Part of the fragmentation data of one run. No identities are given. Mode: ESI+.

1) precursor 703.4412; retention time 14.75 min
89.0608 1.000; 577.1837 0.562; 95.0867 0.489; 93.0711 0.440; 81.0709 0.407; 133.0880 0.386; 335.2632 0.301; 81.0345 0.273; 107.0871 0.249; 91.0555 0.246; 119.0873 0.235; 121.1028 0.216; 147.1193 0.216; 572.2657 0.215; 105.0711 0.206; 145.1034 0.205; 644.2893 0.185; 171.1197 0.182; 133.1027 0.176; 131.0876 0.170; 109.1025 0.159; 514.1877 0.156; 87.0452 0.148; 615.2492 0.145; 135.1187 0.143; 95.0504 0.142; 161.1346 0.136; 526.2236 0.133; 117.0713 0.124; 571.2647 0.119; 83.0497 0.110; 90.0639 0.097; 261.2255 0.088; 533.1909 0.087; 134.0911 0.084; 129.0712 0.083

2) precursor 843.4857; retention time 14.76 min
797.4426 1.000; 519.2928 0.562; 519.2166 0.251; 843.4882 0.063; 335.2585 0.057; 347.1831 0.056; 301.1398 0.046; 565.2551 0.045; 185.0424 0.043; 769.4496 0.042; 371.1680 0.034; 591.3179 0.031; 825.4739 0.029; 243.0838 0.029; 347.3671 0.025; 491.2224 0.024; 190.2214 0.022; 183.0092 0.022; 164.8864 0.021; 140.0690 0.017; 135.0779 0.016

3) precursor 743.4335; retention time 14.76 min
465.2171 1.000; 519.3017 0.764; 247.1343 0.098; 243.0875 0.053; 335.2625 0.051; 85.0295 0.042; 581.3912 0.039; 465.1396 0.039; 95.0868 0.038; 97.0299 0.038; 147.1193 0.035; 93.0711 0.033; 171.1196 0.032; 281.1810 0.029; 519.2055 0.024; 185.0443 0.022; 91.0398 0.022; 91.0550 0.021; 105.0707 0.021; 207.1397 0.020; 303.1624 0.020; 127.0400 0.019; 161.1346 0.017; 119.0864 0.017; 109.1023 0.017; 129.0717 0.016; 101.0243 0.016; 121.1019 0.015; 135.1186 0.013; 582.8354 0.013; 497.3105 0.012; 118.0874 0.011; 432.6879 0.011; 107.0865 0.011; 203.1384 0.010

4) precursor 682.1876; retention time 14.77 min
595.1786 1.000; 551.1893 0.575; 594.2787 0.492; 478.1594 0.257; 561.1588 0.246; 504.2463 0.153; 550.2868 0.149; 578.1791 0.146; 522.1492 0.142; 477.1566 0.139; 594.1730 0.114; 560.1669 0.113; 449.1191 0.082; 550.1871 0.079; 593.2751 0.063; 577.1633 0.054; 493.1125 0.048; 448.1173 0.045; 534.1832 0.043; 505.1429 0.041; 579.1721 0.041; 521.1514 0.040; 504.1423 0.034

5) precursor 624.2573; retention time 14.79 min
503.2436 1.000; 565.2443 0.265; 521.2540 0.214; 537.2485 0.195; 492.2153 0.053; 538.2596 0.047; 493.2583 0.047; 566.3679 0.039; 477.2639 0.031; 475.2480 0.029; 465.2267 0.027; 356.7914 0.022; 303.9911 0.019; 399.2420 0.019; 116.0914 0.017; 262.1515 0.017

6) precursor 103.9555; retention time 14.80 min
62.9289 1.000; 60.0806 0.736; 58.0649 0.345; 55.9419 0.049

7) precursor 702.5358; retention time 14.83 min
89.0608 1.000; 133.0879 0.402; 87.0452 0.122; 184.0764 0.114; 177.1146 0.050; 571.2587 0.025; 131.0715 0.022; 240.8614 0.021; 185.0033 0.018; 432.2797 0.017

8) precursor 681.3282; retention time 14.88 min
605.2408 1.000; 649.3030 0.393; 620.2639 0.232; 634.2811 0.155; 603.2570 0.149; 446.2448 0.135; 581.3123 0.126; 621.2747 0.123; 575.2561 0.102; 424.1655 0.093; 474.2754 0.089; 331.1093 0.089; 619.2513 0.083; 438.1831 0.079; 433.2350 0.073; 461.2695 0.069; 519.2047 0.064; 432.2292 0.060; 561.2510 0.054; 502.7309 0.052; 593.2723 0.051; 307.1062 0.049; 426.1778 0.046; 531.2006 0.044; 425.1700 0.042; 615.4654 0.042; 582.3374 0.041

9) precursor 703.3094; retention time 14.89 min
559.2797 1.000; 587.2759 0.183; 473.2417 0.100; 619.3017 0.088; 459.2268 0.051; 485.2420 0.041; 528.2473 0.037; 559.1768 0.029; 559.1274 0.023; 513.2334 0.018; 531.2489 0.011

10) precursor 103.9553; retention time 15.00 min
62.9288 1.000; 60.0806 0.910; 58.0649 0.464

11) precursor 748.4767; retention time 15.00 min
277.1846 1.000; 137.0616 0.510; 231.1782 0.252; 249.1889 0.246; 313.2790 0.213; 589.4562 0.138; 203.1822 0.100; 320.2272 0.096; 111.0455 0.078; 351.2226 0.070; 295.1956 0.059; 95.0866 0.058; 147.1189 0.054; 135.1191 0.045; 221.1940 0.044; 163.1128 0.036; 282.2833 0.036; 193.1243 0.035; 213.1662 0.035; 109.1021 0.035; 241.1614 0.034; 179.1080 0.033; 149.0974 0.032; 161.0972 0.030; 175.1134 0.029; 125.0607 0.029; 123.1181 0.028; 205.1975 0.028; 140.0701 0.027; 149.1337 0.025; 277.1298 0.022; 207.1413 0.021; 121.1030 0.018; 334.2450 0.018; 95.0805 0.017; 161.1336 0.017

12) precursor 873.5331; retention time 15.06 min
519.2925 1.000; 873.5318 0.914; 377.2301 0.488; 595.3071 0.370; 775.4225 0.320; 262.2523 0.241; 263.2565 0.134; 280.2629 0.133; 281.2658 0.112; 693.6605 0.110; 497.1983 0.106; 298.2729 0.074; 335.2565 0.072; 299.2788 0.070; 675.6535 0.067; 133.1007 0.046; 279.1190 0.042; 95.0851 0.042; 628.5143 0.038; 135.1163 0.038; 400.8264 0.038; 701.7000 0.037; 93.0694 0.037; 121.1006 0.035; 264.2411 0.034; 535.2329 0.034; 109.1011 0.031; 243.0833 0.029; 519.3583 0.028; 106.0205 0.021

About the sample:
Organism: Piper
Acquired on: Orbitrap ID-X
Preparation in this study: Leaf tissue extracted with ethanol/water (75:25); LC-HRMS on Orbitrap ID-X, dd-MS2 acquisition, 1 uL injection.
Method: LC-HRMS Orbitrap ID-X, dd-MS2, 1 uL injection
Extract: ethanol/water 75:25
Material: leaf
Dataset: Piper Plants LC-HRMS Screening
